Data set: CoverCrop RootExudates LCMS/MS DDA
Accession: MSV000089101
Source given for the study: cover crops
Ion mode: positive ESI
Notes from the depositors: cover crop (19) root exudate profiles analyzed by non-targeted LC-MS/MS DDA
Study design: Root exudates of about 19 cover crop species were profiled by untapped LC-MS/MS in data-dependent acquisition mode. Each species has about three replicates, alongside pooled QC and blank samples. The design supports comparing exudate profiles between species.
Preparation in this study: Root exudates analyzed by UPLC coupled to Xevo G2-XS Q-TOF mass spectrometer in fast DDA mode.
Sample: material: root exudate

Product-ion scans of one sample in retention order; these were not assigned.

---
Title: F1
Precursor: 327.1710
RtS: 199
mz: [160.9864, 160.9926, 182.0445, 182.0551, 204.9813, 208.0318, 292.0774]
rel: [6, 13, 7, 14, 100, 25, 4]

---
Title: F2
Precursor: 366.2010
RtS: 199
mz: [91.0618, 130.0499, 133.1026, 140.9607, 142.0564, 156.0702, 159.0901, 160.0696, 165.0322, 186.1363, 189.0658, 191.0814, 222.1245, 223.1201, 232.1341, 248.0929, 281.1513, 287.0723, 313.1296, 320.1133, 326.0249, 334.1656]
rel: [48, 36, 34, 72, 39, 50, 44, 33, 37, 46, 45, 50, 41, 46, 39, 40, 100, 58, 36, 41, 35, 38]

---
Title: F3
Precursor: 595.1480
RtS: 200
mz: [325.0732, 337.0755, 355.0768, 379.0807, 391.0775, 403.0776, 409.0935, 410.1041, 427.1019, 433.1105, 439.1008, 445.1010, 457.1169, 458.1216, 475.1275, 481.1118, 499.1429, 511.1233, 512.1376, 523.1284, 541.1286, 541.1475]
rel: [37, 10, 17, 38, 15, 16, 40, 13, 41, 10, 35, 12, 100, 29, 12, 14, 10, 23, 10, 18, 15, 16]

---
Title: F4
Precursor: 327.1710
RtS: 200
mz: [160.9919, 182.0507, 204.9826, 208.0308]
rel: [10, 11, 100, 12]

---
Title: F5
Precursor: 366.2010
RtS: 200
mz: [123.0509, 131.0769, 136.0815, 175.0455, 189.1252, 192.0403, 203.1167, 218.1487, 221.0469, 222.1134, 222.1250, 237.0768, 239.1376, 243.0370, 245.1462, 246.0539, 281.1476, 281.1656, 285.1373, 323.1318, 333.3511, 349.1176]
rel: [37, 38, 53, 100, 36, 45, 42, 73, 79, 41, 43, 36, 61, 36, 80, 91, 45, 73, 63, 79, 38, 78]

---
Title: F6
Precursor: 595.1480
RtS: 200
mz: [325.0715, 337.0753, 349.0762, 355.0775, 379.0827, 380.0849, 391.0876, 403.0865, 409.0891, 409.1074, 410.0970, 421.0948, 427.1036, 433.1225, 439.1030, 457.1115, 457.1289, 481.1103, 523.1274, 541.1387, 559.1642, 595.1487]
rel: [63, 26, 49, 41, 96, 29, 27, 29, 48, 25, 30, 76, 100, 47, 36, 70, 74, 31, 70, 46, 27, 51]

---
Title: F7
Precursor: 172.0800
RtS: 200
mz: [70.0057, 72.9298, 85.0314, 89.9390, 94.0685, 113.9663, 115.0569, 116.0564, 128.0646, 129.0642, 129.0727, 129.1013, 130.0610, 130.0746, 156.0827, 157.0900, 158.0797, 158.0889, 168.0786, 170.0941, 170.1089, 172.0818]
rel: [7, 7, 9, 10, 9, 9, 15, 24, 37, 10, 36, 9, 12, 11, 55, 100, 8, 44, 8, 36, 49, 10]

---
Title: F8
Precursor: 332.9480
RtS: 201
mz: [84.9660, 120.0675, 120.0835, 130.0566, 159.0142, 160.9913, 169.0507, 173.0790, 200.0705, 204.9814, 208.0878, 225.1180, 227.0830, 231.0330, 231.0428, 234.0635, 242.1642, 259.0198, 287.0110, 287.0255, 287.1497, 289.1218]
rel: [6, 6, 9, 6, 7, 9, 6, 6, 6, 100, 14, 5, 10, 8, 7, 5, 6, 12, 20, 12, 7, 5]

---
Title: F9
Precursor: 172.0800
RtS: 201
mz: [71.9319, 72.9395, 89.9455, 90.9749, 91.0532, 91.0590, 115.0585, 116.0613, 127.0523, 129.0723, 142.0616, 143.0757, 144.0801, 144.0878, 154.0743, 156.0769, 157.0570, 157.0885, 158.0733, 158.0885, 158.0972, 170.0960]
rel: [13, 11, 10, 4, 6, 13, 20, 14, 5, 5, 10, 5, 9, 7, 12, 9, 13, 100, 6, 14, 10, 15]

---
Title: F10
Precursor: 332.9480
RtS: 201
mz: [120.0788, 121.0320, 158.0938, 173.0765, 197.1516, 204.9813, 218.0794, 221.0587, 225.7730, 227.1513, 231.0276, 244.0291, 245.0466, 251.1030, 252.1922, 262.0598, 287.0175, 287.0367, 315.1522, 316.0220, 316.0584, 316.1906]
rel: [22, 22, 11, 9, 10, 100, 21, 11, 9, 10, 13, 12, 10, 12, 9, 9, 19, 13, 16, 12, 10, 10]

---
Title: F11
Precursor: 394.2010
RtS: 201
mz: [108.0570, 118.0920, 126.0574, 128.0702, 166.0552, 186.1114, 190.0684, 214.0851, 232.0631, 233.1719, 234.1085, 234.1216, 266.1719, 266.1884, 267.1928, 315.0830, 321.1021, 339.0398, 341.1471, 344.2593, 349.2019, 377.2122]
rel: [16, 11, 16, 15, 13, 11, 17, 20, 16, 17, 21, 19, 31, 100, 39, 17, 12, 15, 40, 15, 14, 13]

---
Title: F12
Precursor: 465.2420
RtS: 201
mz: [166.0581, 180.0937, 195.1436, 200.0761, 201.1010, 202.0766, 233.1671, 290.0270, 301.1156, 313.6645, 320.1277, 334.2096, 335.1625, 364.1885, 393.2690, 394.2310, 402.0328, 423.0940, 447.2165, 448.2242, 449.1728, 449.2389]
rel: [34, 43, 28, 27, 48, 69, 35, 46, 45, 92, 33, 27, 56, 100, 30, 98, 44, 30, 30, 33, 43, 36]

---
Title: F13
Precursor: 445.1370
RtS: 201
mz: [86.1024, 124.0718, 129.0667, 177.0581, 220.1045, 259.0629, 272.0936, 288.0969, 295.0446, 295.0632, 297.1740, 301.1219, 315.0933, 321.0901, 343.1357, 373.0701, 383.1659, 383.1791, 384.1539, 391.0904, 392.0860, 427.1464]
rel: [14, 16, 13, 17, 18, 17, 14, 19, 15, 100, 17, 26, 20, 15, 27, 16, 15, 15, 14, 17, 16, 22]

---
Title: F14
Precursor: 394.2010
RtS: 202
mz: [137.0692, 153.1047, 164.0603, 175.0901, 180.0334, 198.0890, 203.1203, 232.1617, 234.1122, 239.0668, 254.1753, 257.0953, 259.0814, 264.1119, 266.1885, 267.1858, 306.0345, 348.1250, 354.1837, 361.1594, 365.1616, 377.1999]
rel: [13, 9, 7, 8, 6, 11, 6, 9, 34, 8, 9, 8, 7, 8, 100, 11, 7, 8, 10, 8, 7, 13]

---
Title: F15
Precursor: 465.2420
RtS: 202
mz: [95.0525, 110.0304, 144.0847, 171.0793, 175.0439, 184.0843, 206.0941, 250.1167, 274.0591, 275.7055, 307.1853, 320.1628, 351.1704, 353.1344, 355.6850, 393.2192, 393.2471, 394.2433, 406.2252, 406.2476, 447.2006, 448.1500]
rel: [46, 68, 50, 39, 41, 54, 41, 43, 58, 38, 100, 82, 38, 38, 41, 68, 50, 83, 39, 55, 62, 39]

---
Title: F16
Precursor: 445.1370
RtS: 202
mz: [133.0914, 167.0236, 249.1266, 252.1448, 282.0593, 283.1739, 295.0641, 301.1224, 315.0995, 321.0798, 325.0656, 325.0782, 343.1030, 343.1209, 343.1338, 349.0726, 350.0644, 383.1681, 384.0481, 384.1684, 391.0989, 427.1536]
rel: [16, 18, 18, 34, 21, 19, 100, 77, 15, 37, 20, 17, 15, 16, 18, 28, 33, 37, 17, 16, 16, 24]

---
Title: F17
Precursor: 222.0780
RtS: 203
mz: [79.0545, 95.0609, 107.0519, 107.0717, 114.0149, 115.0192, 122.0221, 126.0057, 127.0158, 127.0231, 136.0276, 140.0862, 147.0764, 147.0890, 147.0949, 149.0284, 162.0313, 162.0983, 176.0770, 176.1464, 191.0873, 211.0407]
rel: [21, 24, 30, 14, 90, 100, 16, 18, 40, 26, 60, 15, 23, 26, 30, 17, 21, 15, 22, 24, 18, 17]

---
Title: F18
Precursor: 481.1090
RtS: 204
mz: [232.0737, 233.0735, 233.0838, 233.0924, 234.0859, 271.0431, 300.1701, 307.1241, 355.1474, 356.1393, 377.1422, 395.1241, 395.1415, 406.1458, 420.2283, 437.1456, 438.1442, 450.1343, 464.2331]
rel: [10, 8, 12, 5, 6, 6, 4, 5, 5, 4, 5, 6, 8, 4, 8, 100, 23, 5, 8]

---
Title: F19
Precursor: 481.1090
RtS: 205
mz: [167.0384, 232.0731, 233.0803, 234.0919, 271.0420, 275.0992, 307.0587, 355.1583, 395.1306, 396.1530, 414.1057, 419.1197, 423.1440, 437.1425, 438.1479, 438.1609, 463.0828]
rel: [4, 18, 23, 7, 10, 4, 7, 7, 41, 9, 6, 5, 5, 100, 18, 26, 4]

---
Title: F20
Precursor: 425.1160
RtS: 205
mz: [100.1136, 104.1087, 181.0667, 191.0879, 198.1243, 259.0388, 274.1816, 293.0893, 293.1017, 297.0710, 304.1196, 324.9787, 325.0793, 325.9971, 326.1088, 343.9818, 353.0700, 367.1562, 378.1606, 395.2479, 407.1305, 408.1212]
rel: [100, 18, 24, 14, 9, 10, 14, 13, 13, 18, 13, 12, 34, 10, 16, 12, 11, 10, 15, 13, 28, 15]

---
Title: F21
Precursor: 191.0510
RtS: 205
mz: [66.0257, 68.9795, 77.0425, 79.0636, 91.0534, 92.0594, 94.0710, 110.0548, 110.0633, 116.0460, 116.0535, 117.0599, 118.0653, 119.0641, 119.0711, 130.0679, 145.0745, 145.0821, 146.0688, 146.0777, 148.0943, 173.0732]
rel: [6, 9, 13, 6, 31, 8, 6, 11, 9, 19, 47, 16, 100, 9, 9, 6, 32, 27, 7, 8, 7, 25]

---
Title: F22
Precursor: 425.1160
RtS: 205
mz: [91.0567, 100.1135, 101.1168, 134.0608, 160.0134, 164.0392, 164.1079, 195.0929, 221.1417, 231.0271, 236.1546, 244.1614, 247.2109, 279.0956, 293.0975, 302.0468, 317.0959, 366.8293, 367.0999, 367.1948, 369.0375, 379.1333]
rel: [46, 64, 59, 48, 48, 58, 43, 49, 54, 42, 54, 100, 74, 49, 94, 70, 43, 51, 72, 61, 51, 58]

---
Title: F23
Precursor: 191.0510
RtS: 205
mz: [91.0542, 98.0980, 103.0574, 106.0626, 109.0754, 110.0156, 110.0595, 116.0412, 116.0480, 116.0559, 117.0523, 118.0645, 120.0668, 130.0618, 135.0992, 145.0761, 145.0883, 150.0557, 150.9690, 163.1386, 164.0607, 173.0712]
rel: [27, 10, 7, 8, 10, 16, 10, 11, 37, 21, 7, 100, 5, 7, 7, 36, 8, 6, 6, 13, 6, 41]

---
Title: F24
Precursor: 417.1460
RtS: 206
mz: [127.0757, 136.0757, 190.1216, 217.1062, 222.1531, 229.1195, 229.1394, 248.1004, 259.1161, 259.1413, 264.0939, 271.1175, 271.1345, 274.1942, 284.0905, 284.1940, 317.0837, 335.9929, 347.0919, 382.1274, 383.0797, 400.1904]
rel: [49, 42, 54, 43, 78, 100, 45, 43, 58, 46, 45, 43, 61, 58, 51, 43, 70, 43, 97, 52, 96, 46]

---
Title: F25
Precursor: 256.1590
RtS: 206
mz: [67.0564, 77.0396, 93.0727, 95.0870, 96.0848, 97.0658, 107.0518, 110.0969, 112.1130, 123.0413, 123.0650, 127.0421, 128.0469, 138.0938, 156.1033, 174.0526, 174.0621, 184.0783, 197.0683, 216.1184, 220.0827, 238.0947]
rel: [7, 8, 15, 100, 6, 7, 8, 14, 6, 9, 6, 9, 6, 9, 8, 10, 20, 6, 8, 15, 6, 6]

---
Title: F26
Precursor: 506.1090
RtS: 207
mz: [118.0916, 191.0853, 230.0822, 247.1178, 258.1283, 271.0429, 289.0828, 297.0845, 304.0900, 308.1376, 326.0957, 335.1001, 335.1118, 344.1097, 344.1241, 345.1092, 350.1883, 416.2083, 433.1192, 447.1654, 465.0774, 488.1930]
rel: [8, 8, 15, 8, 8, 8, 8, 10, 9, 15, 26, 30, 71, 100, 63, 26, 14, 10, 19, 9, 10, 11]

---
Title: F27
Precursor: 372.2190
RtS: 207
mz: [114.0926, 115.0920, 149.0858, 166.1078, 220.0998, 224.1253, 227.1818, 228.1546, 228.1680, 236.1031, 250.0462, 255.1332]
rel: [100, 4, 5, 5, 7, 7, 9, 14, 4, 6, 5, 4]

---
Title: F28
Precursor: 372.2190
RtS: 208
mz: [95.0551, 97.0641, 103.0377, 114.0905, 114.1018, 155.1211, 157.1056, 163.0803, 196.0564, 202.0786, 227.1796, 228.1587, 231.0784, 233.0728, 234.0973, 239.1156, 241.0835, 241.1532, 254.1306, 291.0965, 331.1478, 355.1555]
rel: [12, 8, 6, 100, 14, 7, 13, 6, 7, 7, 81, 41, 6, 5, 5, 13, 6, 5, 6, 11, 8, 10]

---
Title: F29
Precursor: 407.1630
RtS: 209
mz: [112.1104, 130.0617, 150.0913, 171.1236, 205.1392, 206.1301, 210.1082, 245.1250, 250.0734, 267.1259, 268.0766, 272.0622, 275.1119, 281.1633, 305.1635, 319.1442, 326.0801, 361.1840, 363.1617, 389.1582, 389.2274, 391.1379]
rel: [55, 65, 62, 54, 41, 49, 48, 76, 49, 56, 54, 46, 100, 58, 62, 92, 59, 65, 51, 49, 46, 48]

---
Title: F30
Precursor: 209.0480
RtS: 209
mz: [83.0878, 84.9578, 85.0524, 91.0548, 93.0726, 94.0650, 104.0514, 105.0686, 109.0422, 119.0850, 127.0735, 127.0977, 128.0443, 128.0741, 131.0521, 140.0123, 140.1137, 146.0352, 147.0200, 149.1083, 150.0640, 173.0197]
rel: [9, 22, 13, 12, 17, 10, 10, 18, 12, 18, 100, 30, 12, 9, 11, 11, 18, 10, 10, 11, 10, 12]

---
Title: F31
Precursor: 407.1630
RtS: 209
mz: [119.0860, 125.0859, 129.1041, 151.0875, 201.0912, 217.1055, 232.0853, 246.1517, 257.1019, 259.0689, 260.0659, 263.1478, 268.0158, 273.1616, 276.1391, 294.1240, 301.1404, 305.1488, 320.0990, 390.1630, 390.1907, 390.2713]
rel: [41, 33, 33, 34, 35, 38, 38, 51, 38, 67, 42, 34, 65, 35, 35, 51, 38, 45, 100, 56, 57, 80]

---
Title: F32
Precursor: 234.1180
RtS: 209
mz: [55.0558, 78.0151, 107.0501, 111.0628, 116.0494, 125.0722, 133.0855, 133.1063, 134.0611, 135.0442, 136.0607, 136.0751, 137.0795, 151.0958, 152.0686, 152.0761, 152.0990, 152.9624, 153.0695, 153.1059, 166.1027, 179.0961]
rel: [8, 7, 24, 11, 7, 7, 7, 5, 100, 19, 5, 6, 7, 6, 10, 10, 5, 6, 7, 7, 13, 7]

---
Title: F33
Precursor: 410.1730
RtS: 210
mz: [93.0765, 147.0935, 153.1252, 173.0703, 191.0819, 205.9980, 209.1246, 225.0396, 230.1334, 238.1516, 255.0999, 278.1674, 281.1546, 296.0730, 318.1016, 325.1393, 376.1246, 392.1918, 392.2099, 393.1611, 393.2015, 394.1203]
rel: [13, 16, 15, 14, 22, 13, 15, 13, 21, 16, 17, 22, 100, 19, 19, 27, 24, 21, 28, 19, 22, 33]

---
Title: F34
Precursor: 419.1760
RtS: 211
mz: [81.0364, 100.1170, 111.0461, 130.0508, 159.1182, 164.0668, 181.0562, 194.1109, 208.0635, 212.1213, 212.1331, 240.0825, 252.0451, 252.0561, 254.1424, 256.1171, 284.0774, 305.1557, 340.8125, 361.0333, 383.0999, 419.1722]
rel: [11, 22, 42, 52, 13, 18, 15, 12, 100, 40, 41, 12, 48, 19, 11, 15, 22, 11, 17, 11, 13, 12]

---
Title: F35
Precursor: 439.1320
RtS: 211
mz: [86.0991, 112.1098, 134.0453, 142.0500, 151.0377, 165.0680, 189.0997, 212.9970, 257.0520, 257.1355, 264.0718, 265.1645, 268.8658, 289.1954, 303.9763, 325.1970, 332.1983, 343.0537, 369.0649, 393.0757, 394.1654, 421.1526]
rel: [60, 75, 60, 51, 49, 71, 64, 53, 73, 100, 51, 80, 58, 73, 82, 51, 78, 53, 56, 60, 62, 62]

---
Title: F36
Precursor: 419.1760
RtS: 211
mz: [130.0525, 130.0659, 137.0691, 168.1382, 173.0794, 206.0463, 208.0595, 208.0684, 212.1305, 224.0523, 226.0708, 252.0544, 256.0779, 272.1696, 276.1177, 320.1556, 333.0452, 338.1083, 363.1639, 365.1266, 385.0983, 419.1805]
rel: [39, 11, 11, 10, 10, 12, 25, 22, 100, 10, 9, 16, 9, 13, 10, 11, 10, 12, 15, 16, 9, 9]

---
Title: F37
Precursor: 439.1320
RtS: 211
mz: [117.0802, 153.0658, 154.0942, 164.0740, 187.1433, 191.1725, 193.0713, 212.7709, 232.0761, 262.1317, 263.1390, 272.2012, 273.0757, 280.0979, 294.1176, 296.8146, 307.1640, 359.3126, 363.1942, 371.8178, 377.2245, 379.0818]
rel: [39, 35, 43, 41, 54, 33, 36, 34, 33, 33, 39, 35, 48, 35, 55, 45, 51, 100, 44, 61, 35, 34]

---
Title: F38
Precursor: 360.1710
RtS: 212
mz: [72.0796, 120.0821, 151.0415, 158.0100, 184.0954, 197.0444, 207.0093, 213.1205, 213.1400, 217.1424, 219.0490, 229.1210, 229.1341, 231.0807, 231.0921, 245.0573, 261.1337, 279.0981, 299.1433, 299.1683, 300.2020, 342.1362]
rel: [100, 19, 13, 10, 12, 11, 16, 10, 11, 11, 12, 11, 15, 16, 21, 18, 12, 12, 28, 15, 12, 19]

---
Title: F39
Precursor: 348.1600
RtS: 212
mz: [85.0670, 96.9992, 106.0950, 114.0920, 163.0488, 172.0317, 181.0980, 181.7793, 201.1398, 203.0363, 223.0436, 229.0561, 231.0268, 233.1451, 272.1606, 291.1537, 303.2286, 321.0802, 330.0605, 331.1641, 336.0211, 348.1651]
rel: [20, 21, 21, 26, 28, 30, 25, 47, 28, 100, 26, 31, 24, 23, 35, 24, 38, 78, 21, 38, 37, 38]

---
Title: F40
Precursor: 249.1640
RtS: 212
mz: [69.0445, 81.0703, 84.0872, 120.9555, 121.0819, 122.0335, 123.0554, 123.0633, 133.0204, 133.0267, 133.0343, 148.1192, 150.0864, 151.1219, 151.1309, 152.1365, 162.0558, 167.1137, 167.1239, 168.1232, 177.0800, 177.0927]
rel: [74, 19, 15, 12, 28, 21, 18, 16, 22, 100, 32, 11, 10, 18, 42, 32, 18, 75, 33, 37, 13, 11]

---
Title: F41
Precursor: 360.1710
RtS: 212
mz: [70.0691, 72.0828, 131.0735, 140.1160, 160.1022, 183.1255, 184.1074, 185.0998, 227.1027, 229.1179, 245.0634, 249.0384, 253.0813, 256.1017, 261.1320, 278.1060, 297.1442, 299.1695, 308.0201, 317.1596, 343.1403, 343.2193]
rel: [18, 100, 17, 14, 16, 13, 16, 16, 15, 20, 39, 14, 14, 15, 53, 18, 12, 22, 13, 14, 15, 14]

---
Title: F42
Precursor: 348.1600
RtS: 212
mz: [73.0298, 86.1041, 107.0502, 116.0786, 133.1035, 186.0586, 191.0796, 203.0349, 219.0807, 226.0589, 232.0865, 243.1152, 244.9774, 249.0354, 249.0823, 250.0949, 264.1995, 277.1268, 303.1974, 321.0735, 321.0919, 348.1616]
rel: [15, 17, 23, 29, 29, 16, 24, 40, 14, 24, 25, 42, 15, 14, 37, 24, 59, 36, 14, 100, 42, 30]

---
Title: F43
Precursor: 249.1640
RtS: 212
mz: [69.0412, 69.0494, 81.0633, 82.0787, 87.0429, 122.0628, 123.0466, 125.0198, 133.0248, 133.0385, 148.1079, 149.0414, 149.9157, 150.0576, 151.0379, 151.1185, 151.1262, 158.0864, 167.1189, 167.9849, 170.0954, 186.0940]
rel: [20, 19, 9, 12, 11, 12, 9, 10, 51, 50, 17, 12, 14, 11, 17, 13, 27, 9, 100, 10, 11, 10]

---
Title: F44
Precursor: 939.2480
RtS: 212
mz: [245.1382, 258.0858, 312.0916, 401.0634, 540.2604, 627.1362, 629.9915, 645.5590, 648.7476, 773.6592, 777.1684, 777.1874, 791.4052, 805.3850, 835.5132, 887.0829, 892.2731, 904.3773, 922.4344, 931.4467, 931.7732, 939.2468]
rel: [2, 3, 3, 2, 3, 4, 3, 3, 3, 3, 9, 7, 9, 3, 7, 3, 4, 3, 3, 4, 5, 100]

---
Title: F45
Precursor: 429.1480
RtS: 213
mz: [84.0836, 101.1119, 120.0870, 165.0474, 182.1653, 184.0740, 203.0554, 204.0343, 211.1484, 221.0970, 228.0654, 265.1035, 267.1183, 267.1306, 268.1235, 337.0959, 367.1777, 383.1610, 384.1627, 401.6732, 412.1754, 412.1977]
rel: [25, 41, 69, 31, 39, 100, 82, 34, 25, 31, 25, 24, 48, 65, 37, 29, 49, 54, 24, 51, 40, 28]

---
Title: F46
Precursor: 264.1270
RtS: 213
mz: [83.0827, 91.0546, 95.0507, 100.1088, 108.0441, 109.0637, 117.0709, 118.9230, 119.0483, 123.0478, 132.0809, 137.0353, 138.0535, 140.0098, 154.0737, 163.0341, 165.0578, 166.0601, 200.1438, 219.0315, 219.1158, 234.0780]
rel: [10, 30, 8, 7, 6, 6, 8, 7, 9, 16, 6, 9, 7, 8, 15, 7, 100, 8, 11, 11, 20, 9]

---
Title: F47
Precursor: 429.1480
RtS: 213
mz: [84.0822, 105.1142, 126.1092, 131.0888, 155.0471, 181.0467, 183.1478, 184.0665, 184.0795, 185.0801, 203.0511, 204.0615, 213.0665, 246.1449, 267.1197, 267.1309, 285.1867, 312.0602, 383.1664, 383.1866, 411.1427, 411.1997]
rel: [23, 15, 31, 14, 27, 18, 16, 35, 22, 36, 100, 23, 15, 20, 61, 18, 17, 14, 37, 17, 18, 15]

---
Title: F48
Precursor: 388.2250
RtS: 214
mz: [87.0417, 89.0603, 97.1058, 125.0985, 133.0863, 149.1002, 150.0645, 156.0633, 157.9657, 164.0675, 222.1021, 237.0605, 253.0558, 262.0411, 267.0806, 270.0822, 283.1408, 289.1294, 295.1097, 306.1291, 325.0014, 326.2708]
rel: [12, 100, 10, 9, 96, 7, 6, 13, 15, 12, 8, 8, 7, 12, 9, 7, 7, 8, 10, 8, 19, 7]

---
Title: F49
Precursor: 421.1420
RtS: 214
mz: [77.0442, 152.0583, 176.0739, 188.0581, 190.1486, 191.0863, 242.1753, 252.1000, 277.1035, 317.1666, 319.1371, 334.1297, 363.0517, 363.1617, 363.1779, 364.1703, 368.1845, 375.2397, 376.2344, 378.1549, 381.1591, 386.1790]
rel: [17, 49, 21, 23, 21, 20, 70, 20, 19, 28, 48, 20, 29, 100, 84, 36, 36, 31, 17, 24, 21, 36]

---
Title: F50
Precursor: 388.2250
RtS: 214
mz: [89.0583, 89.0637, 90.0653, 102.0598, 126.1241, 128.0747, 133.0861, 133.0958, 162.0532, 178.1257, 187.0614, 219.1224, 222.0513, 224.0236, 228.0696, 232.1144, 247.1397, 267.1402, 306.1335, 330.0137, 352.1141, 371.2292]
rel: [100, 80, 9, 10, 7, 8, 95, 30, 15, 10, 7, 9, 19, 7, 7, 8, 7, 8, 8, 7, 9, 10]

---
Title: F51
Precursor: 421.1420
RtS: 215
mz: [178.0956, 211.0311, 228.1012, 240.0931, 242.1747, 243.1300, 255.2047, 260.1007, 261.1353, 272.1130, 287.1444, 319.1487, 319.2076, 321.1182, 333.1180, 363.0445, 363.0584, 363.1667, 378.1475, 380.1465, 403.1004, 403.1965]
rel: [20, 17, 16, 32, 59, 29, 19, 22, 23, 18, 22, 19, 23, 26, 25, 23, 22, 100, 22, 17, 16, 17]

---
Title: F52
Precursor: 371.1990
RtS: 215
mz: [86.1064, 89.0574, 89.0650, 100.0765, 100.1186, 100.1226, 111.0433, 114.0904, 114.0977, 133.0884, 182.1544, 197.0179, 209.1586, 210.1456, 210.1548, 212.1712, 226.1345, 227.1718, 228.1535, 228.1626, 245.1849, 265.1035]
rel: [10, 49, 27, 9, 18, 7, 9, 100, 60, 35, 14, 6, 9, 51, 13, 9, 7, 12, 30, 99, 11, 7]

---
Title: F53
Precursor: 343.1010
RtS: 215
mz: [98.0289, 117.0706, 129.0815, 141.1053, 145.0582, 172.0803, 182.0109, 182.0205, 200.0610, 201.0129, 213.0624, 213.0726, 243.0823, 263.1075, 269.0643, 281.0960, 295.1207, 302.1273, 306.0857, 325.1092, 325.1340, 325.1645]
rel: [19, 23, 17, 16, 21, 18, 19, 100, 21, 21, 86, 76, 20, 24, 43, 23, 25, 24, 28, 20, 37, 19]

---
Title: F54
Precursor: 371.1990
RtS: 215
mz: [89.0561, 89.0666, 100.0763, 111.0407, 114.0891, 114.0956, 128.0753, 133.0837, 133.0922, 147.1230, 182.1663, 210.1441, 210.1559, 228.1606, 245.1858]
rel: [17, 11, 5, 6, 30, 34, 6, 14, 10, 5, 4, 8, 11, 100, 9]

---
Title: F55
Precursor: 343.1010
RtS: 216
mz: [100.1118, 124.0454, 132.0876, 138.1092, 165.0954, 172.0842, 182.0137, 182.0229, 183.0224, 213.0695, 214.0730, 241.0644, 243.1181, 249.1710, 262.0687, 265.7603, 266.1112, 269.0566, 269.0683, 270.0735, 295.1104, 325.1228]
rel: [13, 13, 14, 18, 13, 14, 25, 73, 17, 100, 14, 12, 12, 17, 13, 19, 12, 12, 22, 13, 12, 45]

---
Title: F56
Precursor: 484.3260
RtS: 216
mz: [104.1077, 114.0917, 184.0726, 207.1548, 209.1695, 223.1418, 226.1912, 227.1704, 227.1810, 228.1650, 228.1810, 241.1506, 241.1812, 244.1986, 322.2480, 340.2562, 340.2692, 354.2375, 354.2541, 418.7674, 467.3198, 467.3363]
rel: [10, 100, 28, 9, 11, 13, 9, 48, 90, 30, 14, 19, 10, 15, 10, 16, 33, 22, 18, 9, 19, 26]

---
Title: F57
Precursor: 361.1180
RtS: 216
mz: [105.0782, 120.0803, 125.0807, 141.0873, 156.0638, 172.1063, 177.0164, 192.0838, 210.0698, 230.1617, 231.0884, 232.0722, 232.1038, 259.1115, 269.0990, 300.0559, 304.1660, 305.1609, 315.1527, 317.1191, 325.2385, 326.0352]
rel: [37, 27, 42, 41, 23, 61, 37, 34, 22, 32, 49, 23, 100, 68, 26, 25, 65, 24, 24, 59, 62, 34]

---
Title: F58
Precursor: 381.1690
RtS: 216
mz: [70.0701, 126.0568, 128.0712, 149.1117, 171.0007, 189.0891, 197.0976, 203.0931, 208.1367, 214.1278, 219.1125, 239.0678, 262.0861, 264.1165, 293.1498, 300.0127, 304.1124, 322.1547, 346.1612, 347.0741, 364.1444, 381.1695]
rel: [67, 68, 94, 82, 67, 49, 58, 59, 59, 61, 52, 65, 50, 65, 52, 50, 59, 50, 68, 100, 79, 67]

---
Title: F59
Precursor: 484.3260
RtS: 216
mz: [104.1115, 114.0907, 114.0976, 184.0752, 185.0811, 210.1503, 227.1763, 227.1849, 228.1659, 228.1810, 241.1528, 244.2031, 323.2390, 337.2108, 340.2328, 340.2506, 340.2650, 353.2609, 467.3163, 467.3286, 468.3145, 468.3318]
rel: [11, 81, 41, 36, 13, 13, 100, 33, 18, 12, 25, 37, 16, 16, 12, 31, 41, 13, 13, 26, 12, 18]

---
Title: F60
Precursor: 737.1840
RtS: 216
mz: [127.0380, 127.0472, 271.0827, 287.0562, 288.0600, 329.0644, 395.0769, 533.1348, 684.1700]
rel: [11, 9, 5, 100, 8, 6, 10, 4, 5]

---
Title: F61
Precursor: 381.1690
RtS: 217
mz: [125.1056, 126.0574, 130.0515, 138.0642, 145.0256, 145.0664, 193.9308, 208.1387, 226.1468, 244.1629, 253.1551, 266.1173, 267.0261, 267.1663, 290.9771, 292.2029, 300.0660, 311.1989, 322.1852, 357.7124, 364.1656, 364.1827]
rel: [23, 31, 24, 23, 38, 25, 45, 29, 37, 22, 100, 28, 23, 41, 28, 29, 41, 23, 24, 25, 28, 59]

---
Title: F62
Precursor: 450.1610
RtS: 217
mz: [104.1055, 230.1244, 246.1136, 267.1272, 288.0599, 324.1068, 347.0999, 391.0902, 391.1159, 392.1156, 394.2308, 406.0611, 410.0607, 436.0261, 450.1620]
rel: [23, 5, 4, 11, 8, 19, 4, 4, 100, 9, 4, 8, 5, 7, 5]

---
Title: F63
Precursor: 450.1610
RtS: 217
mz: [86.0977, 104.1055, 104.1139, 146.9842, 174.0556, 271.0970, 287.0563, 288.0566, 317.1435, 324.1009, 330.0683, 330.1190, 331.0800, 391.1129, 392.1203, 418.0983]
rel: [7, 30, 9, 6, 6, 4, 7, 8, 6, 8, 5, 5, 4, 100, 17, 4]
